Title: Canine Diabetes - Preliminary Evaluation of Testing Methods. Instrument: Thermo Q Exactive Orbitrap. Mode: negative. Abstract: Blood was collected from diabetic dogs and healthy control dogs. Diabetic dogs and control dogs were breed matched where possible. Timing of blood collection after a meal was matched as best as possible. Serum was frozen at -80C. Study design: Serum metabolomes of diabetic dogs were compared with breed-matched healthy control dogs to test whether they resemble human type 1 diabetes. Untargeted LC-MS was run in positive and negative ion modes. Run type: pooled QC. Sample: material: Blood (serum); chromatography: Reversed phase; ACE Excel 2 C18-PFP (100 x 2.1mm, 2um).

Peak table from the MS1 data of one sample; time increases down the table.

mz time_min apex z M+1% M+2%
134.0597 15.28 3.1e4 - - -
157.0618 15.28 3.0e4 - - -
205.0730 15.28 4.1e4 - - -
840.5819 15.30 2.9e4 - - -
882.6186 15.31 3.6e4 - - -
116.8950 15.32 1.3e5 - - -
200.0939 15.32 6.5e4 - - -
180.0777 15.32 4.1e4 - - -
181.0519 15.32 3.4e4 - - -
203.0938 15.32 3.3e4 - - -
227.1051 15.32 3.0e4 - - -
199.0627 15.32 3.0e4 - - -
209.0583 15.32 2.9e4 - - -
230.1044 15.32 2.9e4 - - -
106.0126 15.32 3.4e4 - - -
90.9809 15.32 3.0e4 - - -
203.0573 15.33 3.1e4 - - -
252.1000 15.33 5.1e4 - - -
176.0578 15.33 4.9e4 - - -
188.0941 15.33 4.3e4 - - -
130.0283 15.33 3.4e4 - - -
96.0326 15.33 3.1e4 - - -
172.0515 15.33 3.0e4 - - -
160.0704 15.33 2.9e4 - - -
128.0253 15.33 4.8e4 - - -
114.0098 15.34 4.5e4 - - -
100.0037 15.35 3.0e4 - - -
116.9624 15.38 1.3e5 - - -
137.0354 15.40 6.1e4 - - -
79.0296 15.40 5.4e4 - - -
167.0573 15.40 4.1e4 - - -
217.0837 15.40 3.3e4 - - -
128.0354 15.40 2.9e4 - - -
116.7954 15.40 4.4e4 - - -
230.1046 15.41 3.8e4 - - -
241.0843 15.41 3.6e4 - - -
209.0582 15.41 3.3e4 - - -
117.0602 15.42 4.1e4 - - -
142.0158 15.43 5.8e4 - - -
130.0285 15.43 4.3e4 - - -
96.0087 15.43 3.1e4 - - -
105.0330 15.43 2.9e4 - - -
220.1467 15.43 1.1e5 - - -
189.0417 15.43 4.1e4 - - -
161.0468 15.44 1.9e5 - - -
128.0254 15.44 6.1e4 - - -
164.0580 15.44 4.9e4 - - -
199.0626 15.44 4.2e4 - - -
144.0444 15.44 3.9e4 - - -
154.0410 15.44 3.2e4 - - -
126.0311 15.44 8.5e4 - - -
177.0417 15.44 4.4e4 - - -
255.1000 15.44 4.0e4 - - -
132.0320 15.44 3.7e4 - - -
197.0579 15.44 3.2e4 - - -
162.0310 15.44 3.2e4 - - -
185.0467 15.44 3.1e4 - - -
180.0777 15.44 3.0e4 - - -
95.0248 15.45 2.3e5 - - -
124.0276 15.45 7.7e4 - - -
119.0441 15.45 3.0e4 - - -
102.0097 15.45 2.9e4 - - -
138.8601 15.45 2.9e4 - - -
84.0198 15.45 3.6e4 - - -
106.0112 15.45 3.1e4 - - -
174.0422 15.46 3.9e4 - - -
840.5796 15.47 3.1e4 - - -
182.0566 15.48 3.5e4 - - -
176.8593 15.48 3.4e4 - - -
187.0735 15.49 4.0e4 - - -
88.9876 15.49 2.9e4 - - -
160.0706 15.50 3.6e4 - - -
129.0205 15.50 3.2e4 - - -
120.0203 15.50 1.6e5 - - -
141.0207 15.50 1.1e5 - - -
115.0304 15.50 5.6e4 - - -
114.0098 15.50 4.6e4 - - -
167.0363 15.50 4.1e4 - - -
141.0669 15.50 3.9e4 - - -
132.0321 15.50 3.9e4 - - -
227.1050 15.50 3.4e4 - - -
168.0314 15.50 3.3e4 - - -
144.0202 15.50 3.3e4 - - -
185.0468 15.50 3.1e4 - - -
232.0838 15.50 3.0e4 - - -
218.0682 15.50 2.9e4 - - -
188.0577 15.50 9.7e4 - - -
165.0781 15.50 8.3e4 - - -
156.0315 15.50 5.2e4 - - -
133.0599 15.50 4.2e4 - - -
172.0517 15.50 3.1e4 - - -
143.0458 15.51 2.9e4 - - -
926.5218 15.52 1.8e5 - - -
117.0608 15.52 4.5e4 - - -
116.7953 15.54 3.4e4 - - -
121.0043 15.55 4.9e4 - - -
117.0459 15.55 4.5e4 - - -
106.0698 15.55 4.7e4 - - -
116.9619 15.56 1.4e5 - - -
806.5820 15.56 3.9e4 - - -
146.0472 15.57 6.7e4 - - -
121.0597 15.57 5.9e4 - - -
119.0488 15.57 5.5e4 - - -
142.0158 15.57 5.3e4 - - -
182.9501 15.57 4.5e4 - - -
114.0098 15.57 4.2e4 - - -
174.0422 15.57 4.0e4 - - -
197.0581 15.57 3.7e4 - - -
203.0939 15.57 3.6e4 - - -
134.0554 15.57 3.5e4 - - -
162.0309 15.57 3.4e4 - - -
206.9672 15.57 3.3e4 - - -
207.0887 15.57 3.2e4 - - -
129.0205 15.57 3.2e4 - - -
249.0890 15.57 3.2e4 - - -
138.0672 15.57 1.7e5 - - -
173.0830 15.57 1.4e5 - - -
160.0517 15.57 1.1e5 - - -
200.0939 15.57 8.0e4 - - -
156.0314 15.57 7.8e4 - - -
123.0394 15.57 6.6e4 - - -
133.0598 15.57 5.3e4 - - -
144.0446 15.57 4.9e4 - - -
106.0120 15.57 4.4e4 - - -
109.0041 15.57 4.4e4 - - -
144.0201 15.57 3.5e4 - - -
110.0248 15.57 3.4e4 - - -
173.0576 15.57 3.3e4 - - -
187.0817 15.57 2.9e4 - - -
135.0201 15.57 3.5e4 - - -
128.0354 15.58 3.0e4 - - -
217.8537 15.59 1.9e5 - - -
254.8518 15.60 3.3e4 - - -
249.0890 15.60 2.9e4 - - -
299.9190 15.60 3.2e4 - - -
218.0681 15.61 3.0e4 - - -
123.0199 15.61 8.8e4 - - -
239.1049 15.61 3.9e4 - - -
209.0678 15.61 3.3e4 - - -
94.9804 15.62 3.2e4 - - -
142.0157 15.62 3.1e4 - - -
208.0628 15.63 2.9e4 - - -
293.1766 15.63 2.9e4 - - -
125.0550 15.64 3.9e4 - - -
151.0511 15.64 3.6e4 - - -
255.0999 15.64 3.4e4 - - -
151.0125 15.64 3.2e4 - - -
119.0442 15.65 3.8e4 - - -
582.1408 15.66 3.5e4 - - -
120.0441 15.66 3.0e4 - - -
840.5829 15.66 3.6e4 - - -
149.0547 15.66 3.0e4 - - -
237.0893 15.66 7.4e4 - - -
162.0783 15.66 5.2e4 - - -
252.1001 15.66 5.0e4 - - -
114.0099 15.66 4.4e4 - - -
174.0670 15.66 4.3e4 - - -
132.0319 15.66 4.2e4 - - -
168.0314 15.66 4.1e4 - - -
144.0316 15.66 3.4e4 - - -
178.0734 15.66 3.1e4 - - -
217.0840 15.66 3.0e4 - - -
116.8949 15.67 1.4e5 - - -
241.0565 15.67 4.6e4 - - -
158.0723 15.67 4.3e4 - - -
313.0783 15.67 2.2e5 1 30 16
223.0278 15.67 6.6e4 - - -
240.0597 15.67 8.0e4 - - -
581.1400 15.67 7.7e4 - - -
117.0607 15.68 3.3e4 - - -
102.0097 15.68 5.7e4 - - -
229.0842 15.68 4.7e4 - - -
184.0719 15.68 4.2e4 - - -
140.0254 15.68 4.1e4 - - -
94.0295 15.68 3.3e4 - - -
209.0677 15.68 3.0e4 - - -
111.0564 15.68 2.9e4 - - -
228.0891 15.69 5.0e4 - - -
180.0778 15.69 4.5e4 - - -
197.0579 15.69 4.2e4 - - -
227.1049 15.69 3.9e4 - - -
130.0283 15.69 3.3e4 - - -
212.0576 15.69 3.1e4 - - -
112.0404 15.69 3.0e4 - - -
170.0567 15.69 2.9e4 - - -
82.0293 15.70 1.8e5 - - -
93.0093 15.70 1.6e5 - - -
160.0628 15.70 1.5e5 - - -
187.0624 15.70 1.5e5 - - -
173.0467 15.70 1.2e5 - - -
150.0308 15.70 1.1e5 - - -
182.0472 15.70 1.0e5 - - -
146.0723 15.70 9.5e4 - - -
137.0468 15.70 8.2e4 - - -
96.0564 15.70 7.1e4 - - -
156.0316 15.70 6.9e4 - - -
168.0777 15.70 6.8e4 - - -
200.0578 15.70 6.7e4 - - -
118.0044 15.70 6.4e4 - - -
81.0453 15.70 6.0e4 - - -
